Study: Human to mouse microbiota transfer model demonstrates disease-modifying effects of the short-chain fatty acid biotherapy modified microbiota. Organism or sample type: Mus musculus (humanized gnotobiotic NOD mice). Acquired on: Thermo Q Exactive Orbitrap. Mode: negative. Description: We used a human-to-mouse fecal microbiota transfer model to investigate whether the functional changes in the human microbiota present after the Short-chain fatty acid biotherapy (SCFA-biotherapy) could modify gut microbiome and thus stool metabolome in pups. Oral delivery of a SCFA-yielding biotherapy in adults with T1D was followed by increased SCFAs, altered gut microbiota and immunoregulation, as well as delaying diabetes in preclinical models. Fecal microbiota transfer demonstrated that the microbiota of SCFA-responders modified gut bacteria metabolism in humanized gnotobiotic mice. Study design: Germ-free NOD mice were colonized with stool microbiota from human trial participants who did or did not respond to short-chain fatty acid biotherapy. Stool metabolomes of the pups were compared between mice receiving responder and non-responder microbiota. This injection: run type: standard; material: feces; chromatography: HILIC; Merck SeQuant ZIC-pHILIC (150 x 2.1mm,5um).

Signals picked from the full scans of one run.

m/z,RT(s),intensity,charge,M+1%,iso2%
107.036,194,2.0e5,-,-,-
121.052,194,1.8e5,-,-,-
132.057,194,1.5e5,-,-,-
136.052,194,1.4e5,-,-,-
339.200,196,2.7e5,1,29,-
353.200,196,2.7e5,-,-,-
309.174,198,5.3e5,-,-,-
325.184,198,4.8e5,1,24,-
265.148,198,2.7e6,1,14,-
311.168,198,5.4e5,1,20,-
285.271,198,1.5e5,-,-,-
283.264,202,6.3e6,1,20,-
397.226,202,1.5e5,-,-,-
279.233,203,3.6e6,1,21,-
281.249,203,2.1e6,1,21,-
311.099,203,8.2e5,1,26,-
96.970,203,2.6e5,-,-,-
269.248,203,2.3e5,1,24,-
297.153,203,2.0e5,1,21,-
145.051,203,1.7e5,-,-,-
255.233,204,1.4e7,1,18,-
250.145,204,4.5e5,-,-,-
241.217,205,4.8e5,-,-,-
277.217,205,3.3e5,-,-,-
336.327,206,1.8e5,1,30,-
253.217,207,4.3e5,-,-,-
313.097,207,1.4e5,1,22,-
227.201,210,1.6e6,1,17,-
323.223,210,1.9e5,1,20,-
311.223,210,1.4e5,1,26,-
313.078,211,6.5e5,-,-,-
213.186,211,3.7e5,1,15,-
257.239,211,2.7e5,-,-,-
295.228,211,2.5e5,1,26,-
239.129,212,4.1e5,1,15,-
297.244,212,1.7e5,1,29,-
236.096,213,3.5e5,1,10,-
106.041,214,1.5e6,-,-,-
109.041,214,1.0e6,-,-,-
107.036,214,8.9e5,-,-,-
121.052,214,7.9e5,-,-,-
163.062,214,6.2e5,-,-,-
136.051,214,5.5e5,-,-,-
145.052,214,4.2e5,-,-,-
132.057,214,3.9e5,-,-,-
124.051,214,3.5e5,-,-,-
150.067,214,3.3e5,-,-,-
122.036,214,3.3e5,-,-,-
134.036,214,3.1e5,-,-,-
175.062,214,3.1e5,-,-,-
123.056,214,2.8e5,-,-,-
91.030,214,2.3e5,-,-,-
177.078,214,2.2e5,-,-,-
135.067,214,2.1e5,-,-,-
171.067,214,2.0e5,-,-,-
147.067,214,1.8e5,-,-,-
110.036,214,1.7e5,-,-,-
137.035,214,1.6e5,-,-,-
111.056,214,1.5e5,-,-,-
157.051,214,1.5e5,-,-,-
92.025,214,1.5e5,-,-,-
199.170,214,7.6e6,1,14,1
293.176,214,3.9e6,1,19,-
221.155,214,7.2e5,1,16,-
236.105,214,6.1e5,1,13,-
301.217,214,4.3e5,-,-,-
219.175,214,4.3e5,-,-,-
220.147,214,3.4e5,-,-,-
120.057,214,2.1e5,-,-,-
133.052,214,2.0e5,-,-,-
159.067,214,2.0e5,-,-,-
131.036,214,1.8e5,-,-,-
314.079,214,1.8e5,-,-,-
299.201,215,3.3e5,1,22,-
233.155,215,2.6e5,-,-,-
488.308,215,1.8e5,-,-,-
239.059,220,2.6e6,-,-,-
241.056,220,2.9e5,1,15,-
235.170,220,2.7e5,1,16,-
223.028,221,1.2e6,-,-,-
205.160,222,1.0e6,1,17,-
240.059,222,4.6e5,-,-,-
171.139,223,2.5e6,-,-,-
185.154,223,6.5e5,1,12,-
224.028,225,2.4e5,-,-,-
99.081,227,6.4e5,1,7,-
205.123,227,1.6e5,-,-,-
225.025,227,1.5e5,-,-,-
211.134,227,1.4e5,-,-,-
172.142,228,2.9e5,-,-,-
157.110,229,2.8e5,-,-,-
125.097,229,2.0e5,-,-,-
157.123,230,2.9e7,1,9,1
169.123,230,1.7e5,-,-,-
106.041,234,1.1e6,-,-,-
163.113,234,3.5e5,-,-,-
107.036,234,1.6e5,-,-,-
226.181,235,5.2e5,-,-,-
119.050,235,3.6e5,-,-,-
155.108,235,2.6e5,1,14,65
